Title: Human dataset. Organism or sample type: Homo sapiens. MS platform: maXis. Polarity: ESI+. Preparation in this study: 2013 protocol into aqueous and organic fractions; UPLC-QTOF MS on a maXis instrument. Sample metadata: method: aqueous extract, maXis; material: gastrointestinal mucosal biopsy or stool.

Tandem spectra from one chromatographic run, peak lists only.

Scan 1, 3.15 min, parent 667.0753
622.030 100
129.102 30
187.143 18
110.070 17
623.030 13
540.007 13
173.127 13
136.063 11
242.186 11
174.125 11
452.744 10
390.148 10
130.053 10
226.081 9

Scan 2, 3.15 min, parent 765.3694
765.367 100
337.196 64
365.194 60
110.071 58
408.237 51
488.284 41
695.969 39
209.103 37
715.842 35
677.961 35
687.312 35
721.943 32
602.022 32
181.106 30

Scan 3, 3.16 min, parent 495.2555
203.101 100
235.118 55
110.072 55
136.076 42
173.128 39
127.084 37
120.078 36
159.076 35
212.139 31
187.140 28
171.109 24
129.103 23
155.082 23
167.082 23

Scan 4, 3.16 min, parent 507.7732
136.075 100
110.070 58
175.118 57
488.281 56
417.243 31
201.087 28
304.158 24
266.124 24
337.159 23
209.102 23
269.124 22
181.106 22
248.114 20
365.193 20

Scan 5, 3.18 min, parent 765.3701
110.070 100
765.369 65
365.189 48
337.198 44
209.102 30
436.225 28
651.809 26
745.388 23
181.108 20
175.118 20
266.125 19
652.309 19
238.129 18
695.967 14

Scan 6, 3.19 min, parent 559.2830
203.103 100
129.102 48
250.123 45
500.229 43
266.112 40
235.118 37
186.087 36
472.226 35
130.084 34
120.082 32
231.121 32
169.098 32
445.254 31
136.074 30

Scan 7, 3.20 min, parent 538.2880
173.126 100
120.079 48
110.069 48
240.132 26
235.112 21
136.075 21
129.100 20
209.101 16
226.159 16
141.099 14
159.075 14
217.079 14
152.055 14
175.114 14

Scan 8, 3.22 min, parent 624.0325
622.029 100
540.004 11
477.988 5
558.015 4
475.993 3
455.985 2
624.031 2
393.969 2
415.971 2
413.975 2
331.952 1
351.959 1
541.008 1

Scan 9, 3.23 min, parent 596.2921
136.075 100
120.080 63
177.102 58
244.091 45
110.072 44
342.175 42
141.104 40
159.074 36
213.089 36
131.084 35
270.104 32
169.099 30
129.101 30
181.097 30

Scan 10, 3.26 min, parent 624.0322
622.029 100
540.005 10
477.988 4
558.014 4
475.991 3
393.969 3
455.986 2
415.970 2
413.976 2
624.032 2
351.959 2
331.953 1
541.005 1

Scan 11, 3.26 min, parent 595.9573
129.101 100
102.054 51
110.071 47
133.060 33
121.080 33
355.203 30
151.088 27
177.106 26
129.064 26
169.130 26
200.139 26
169.095 25
242.122 25
258.139 23

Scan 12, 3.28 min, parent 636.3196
203.101 100
127.086 31
155.081 29
185.092 18
318.125 16
213.082 12
101.071 12
110.067 12
309.151 12
399.225 12
526.763 11
251.150 11
350.224 10
283.141 10

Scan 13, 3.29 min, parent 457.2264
136.075 100
201.124 50
175.116 42
375.199 36
120.080 34
183.112 30
129.101 28
156.102 25
287.133 22
244.132 22
311.135 20
197.126 18
247.140 17
116.072 16

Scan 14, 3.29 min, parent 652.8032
129.102 100
652.803 39
110.070 30
136.062 28
258.145 26
159.074 25
226.119 23
213.087 21
447.147 20
298.048 19
286.178 18
415.160 18
544.203 18
585.246 18

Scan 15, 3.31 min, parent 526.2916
244.163 100
129.101 85
221.092 40
217.081 37
197.160 34
193.098 34
226.152 33
147.110 32
189.087 28
187.108 27
352.160 26
159.091 24
332.855 22
274.188 20

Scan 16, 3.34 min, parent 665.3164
136.074 100
129.102 97
622.025 75
231.123 42
197.166 31
313.189 27
253.094 26
423.712 23
110.069 21
251.103 19
175.118 19
230.149 19
533.236 18
181.110 16

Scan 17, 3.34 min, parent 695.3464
129.102 100
199.179 80
110.071 45
148.061 42
227.173 42
621.351 37
368.121 31
505.180 28
628.247 25
253.087 23
240.130 21
258.100 20
558.298 20
269.122 20

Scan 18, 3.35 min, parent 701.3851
244.164 100
129.101 66
272.085 39
226.152 36
197.167 35
147.111 31
557.339 28
506.175 26
172.060 25
240.138 24
290.093 24
327.175 24
301.109 23
110.073 23

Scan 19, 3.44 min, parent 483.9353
129.101 100
110.072 85
209.099 67
136.074 53
171.149 53
156.076 50
481.258 39
228.131 35
186.084 34
266.155 31
120.078 29
255.152 28
155.082 27
130.089 24

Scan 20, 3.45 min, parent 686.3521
183.149 100
231.097 78
203.101 73
211.142 44
571.309 31
129.103 27
136.072 27
413.239 26
225.093 22
355.200 22
328.153 22
456.246 21
466.238 21
219.130 21

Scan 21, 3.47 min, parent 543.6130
213.085 100
226.154 98
129.102 68
284.123 62
246.180 38
173.054 35
136.074 32
155.081 32
227.155 31
120.079 30
185.093 30
147.112 27
181.099 26
355.196 24

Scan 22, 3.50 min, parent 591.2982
307.001 100
308.998 30
129.103 12
235.120 7
308.006 6
110.070 6
217.089 6
231.100 6
120.079 5
197.106 4
428.215 4
184.064 4
185.094 4
157.098 4

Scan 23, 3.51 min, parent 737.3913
244.166 100
129.101 80
414.233 66
301.149 49
737.391 47
147.113 41
283.138 33
513.298 33
396.222 30
245.166 29
186.123 22
226.155 21
357.250 21
400.216 18

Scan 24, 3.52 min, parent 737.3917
244.164 100
129.102 81
414.234 44
737.389 38
283.139 38
301.150 31
186.124 30
396.223 30
245.169 24
513.300 22
415.237 22
147.113 18
456.317 16
226.155 16

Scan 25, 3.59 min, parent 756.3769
358.123 100
756.376 91
129.102 56
424.217 50
243.098 49
156.010 46
245.078 44
136.075 42
102.054 41
114.057 39
230.149 30
147.113 30
310.176 27
490.176 27

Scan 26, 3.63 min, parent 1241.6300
1241.628 100
129.102 76
244.128 45
226.117 38
355.162 17
373.171 12
240.134 10
619.297 8
585.248 8
356.161 8
491.207 8
313.187 7
337.155 7
245.133 7

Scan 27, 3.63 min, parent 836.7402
129.102 100
226.118 30
240.134 19
213.087 16
244.130 16
102.054 12
183.150 12
344.129 9
544.206 9
209.092 9
201.085 8
198.125 8
716.289 8
227.120 7

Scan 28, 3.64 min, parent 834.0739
129.102 100
226.117 29
244.129 23
213.086 21
240.135 16
130.106 12
185.093 11
183.150 10
344.125 9
585.250 8
415.164 8
544.210 7
187.070 7
227.122 7

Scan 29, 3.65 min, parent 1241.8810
129.102 100
1241.879 68
226.119 45
244.129 40
491.209 13
355.157 13
373.171 12
213.086 11
585.250 10
1236.887 9
415.163 9
227.066 9
619.309 9
1183.366 8

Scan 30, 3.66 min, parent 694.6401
129.103 100
213.086 41
244.126 32
185.091 31
187.106 27
270.105 27
455.206 26
272.083 23
622.025 23
211.142 23
581.329 22
120.078 22
598.960 21
183.151 21

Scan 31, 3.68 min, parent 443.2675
129.101 100
143.117 59
262.138 48
140.070 46
212.102 42
173.128 41
184.107 39
147.113 39
171.112 36
228.135 27
382.208 26
185.091 26
432.242 24
157.096 22

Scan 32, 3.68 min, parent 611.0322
226.118 100
171.113 35
132.102 34
325.188 31
330.201 30
199.108 28
198.123 26
169.098 25
115.088 25
110.069 24
129.102 24
227.121 22
270.148 19
251.150 19

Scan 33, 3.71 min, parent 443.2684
129.102 100
140.070 79
173.128 57
143.117 55
171.112 46
382.208 39
147.112 37
262.138 36
185.092 33
130.086 32
228.132 31
432.244 30
212.101 28
242.185 27

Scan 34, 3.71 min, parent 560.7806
129.102 100
230.149 63
144.102 47
245.078 40
102.055 38
219.079 34
114.054 33
261.088 31
136.074 31
243.099 31
217.079 30
161.128 27
247.074 25
171.076 25

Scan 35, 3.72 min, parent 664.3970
622.026 100
136.075 27
129.102 25
230.110 21
143.119 21
171.114 21
623.033 19
175.115 14
213.087 13
441.315 13
383.206 13
301.127 12
555.283 12
311.169 12

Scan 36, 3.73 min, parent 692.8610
203.102 100
129.101 20
283.136 19
318.131 18
226.116 17
213.085 16
110.069 16
602.019 15
506.766 15
285.191 14
507.266 13
185.093 13
449.248 12
340.157 12

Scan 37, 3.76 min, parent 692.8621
203.102 100
226.118 19
185.092 17
318.131 13
283.139 12
506.763 11
204.104 11
110.071 10
502.277 9
235.119 8
115.086 8
608.308 8
498.777 8
127.086 8

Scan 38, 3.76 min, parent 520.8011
127.085 100
169.132 56
413.199 54
248.159 52
197.127 49
217.080 40
129.100 39
155.079 31
136.075 30
110.071 30
199.106 30
330.169 29
298.137 26
183.149 24

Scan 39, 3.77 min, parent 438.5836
171.150 100
129.102 93
110.071 58
199.141 52
257.122 45
337.197 44
266.156 41
171.109 37
228.133 37
210.124 35
147.113 34
310.171 34
186.085 32
209.101 32

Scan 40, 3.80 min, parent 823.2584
129.102 100
226.118 30
244.127 26
213.086 15
240.134 13
530.188 11
569.254 10
185.091 9
130.105 8
187.070 8
207.111 7
327.202 7
120.080 7
719.401 6

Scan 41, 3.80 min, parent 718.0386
129.102 100
226.117 35
213.087 20
344.129 20
718.036 18
258.143 16
110.071 13
147.074 13
102.054 12
244.128 12
147.113 11
185.092 10
219.081 10
197.157 9

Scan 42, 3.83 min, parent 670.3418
237.123 100
334.138 43
265.116 42
622.030 31
136.074 27
129.100 27
238.125 19
391.182 18
173.126 16
193.095 16
201.123 14
623.032 13
352.151 12
251.100 11

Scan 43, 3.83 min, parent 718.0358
129.101 100
244.128 46
120.079 42
102.054 36
258.104 30
226.115 28
187.070 28
208.110 27
147.080 27
185.127 26
185.090 26
619.317 25
130.051 25
127.084 25

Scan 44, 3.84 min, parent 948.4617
316.113 100
387.149 80
227.066 33
245.076 29
288.118 27
317.117 18
301.151 15
486.218 9
258.108 9
217.081 9
388.152 8
187.069 8
246.078 8
133.062 7

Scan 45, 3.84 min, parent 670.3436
237.123 100
136.075 35
201.122 34
238.124 32
265.118 31
129.101 28
334.138 24
258.144 19
352.148 18
120.079 17
622.026 16
192.100 16
185.089 15
169.098 15

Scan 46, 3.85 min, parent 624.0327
622.029 100
540.004 11
558.016 4
477.988 4
475.991 3
393.970 2
455.986 2
413.976 2
331.952 2
624.031 2
541.006 2
415.971 2
351.958 1

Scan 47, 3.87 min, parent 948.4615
316.111 100
387.147 68
227.065 51
245.075 38
288.117 20
317.115 20
258.108 18
301.145 17
187.072 17
133.061 14
814.372 12
129.100 11
388.149 11
318.119 11

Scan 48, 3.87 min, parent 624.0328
622.029 100
540.005 10
477.988 5
558.014 4
393.968 3
624.031 3
475.991 2
415.971 2
455.986 2
413.976 2
331.952 2
541.006 1
289.942 1
351.960 1

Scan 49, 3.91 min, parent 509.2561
129.102 100
120.079 42
173.128 36
110.072 30
201.123 27
112.087 24
207.149 23
129.063 22
439.251 21
172.080 20
269.131 20
310.114 20
381.184 20
127.086 19

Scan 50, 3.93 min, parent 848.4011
129.102 100
848.399 56
226.119 47
244.128 35
537.297 34
155.082 31
262.137 25
684.332 22
544.206 22
227.123 22
355.157 22
130.105 21
183.148 21
245.129 20

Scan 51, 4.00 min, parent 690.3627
254.149 100
129.101 89
155.081 73
217.080 64
189.086 60
353.217 52
226.154 47
169.132 31
217.137 29
618.001 27
144.062 25
171.075 25
581.327 25
325.221 25

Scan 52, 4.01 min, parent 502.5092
129.102 100
213.084 33
159.087 23
247.077 23
226.119 21
207.110 20
120.079 19
185.088 19
173.092 18
130.086 18
110.069 17
127.089 17
129.066 16
183.116 16

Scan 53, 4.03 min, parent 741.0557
185.092 100
256.128 98
327.166 65
228.138 41
115.086 38
157.099 37
110.073 34
186.120 34
285.156 33
129.101 32
175.118 30
143.082 30
356.190 27
215.134 26

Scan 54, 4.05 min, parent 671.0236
457.274 100
516.255 67
204.134 56
169.133 54
400.254 48
657.395 43
155.080 41
587.298 35
266.149 33
226.155 32
604.325 31
129.102 29
458.276 29
358.178 28

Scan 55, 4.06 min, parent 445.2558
143.080 100
129.101 99
110.070 63
226.152 52
187.107 48
213.085 45
251.147 45
185.092 37
366.174 35
191.083 34
130.086 33
147.111 31
223.156 28
173.128 27

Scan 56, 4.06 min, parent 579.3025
129.101 100
226.153 89
136.076 87
110.071 35
141.099 31
187.107 30
325.223 29
159.091 29
120.082 26
199.107 24
201.111 24
244.124 23
186.093 22
215.104 22

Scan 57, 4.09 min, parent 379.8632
120.080 100
129.102 58
167.118 32
225.104 30
288.138 27
130.086 27
260.192 24
227.106 23
276.165 18
147.113 16
199.107 16
358.143 15
136.077 15
135.094 15

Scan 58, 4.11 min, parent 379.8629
129.101 100
120.080 75
147.112 60
227.101 39
183.111 35
276.169 24
136.077 23
201.066 23
254.149 23
130.064 20
167.082 20
177.101 20
166.092 19
137.082 18

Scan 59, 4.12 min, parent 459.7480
110.070 100
136.075 89
120.080 62
237.123 60
235.117 50
257.139 30
129.102 22
166.061 21
207.122 18
283.142 17
162.100 17
200.099 16
236.120 16
192.102 16

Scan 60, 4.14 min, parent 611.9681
237.123 100
110.070 39
120.080 27
235.118 26
265.117 23
136.075 20
238.125 18
207.124 12
166.060 12
129.102 10
147.113 9
257.138 9
130.086 9
285.132 8
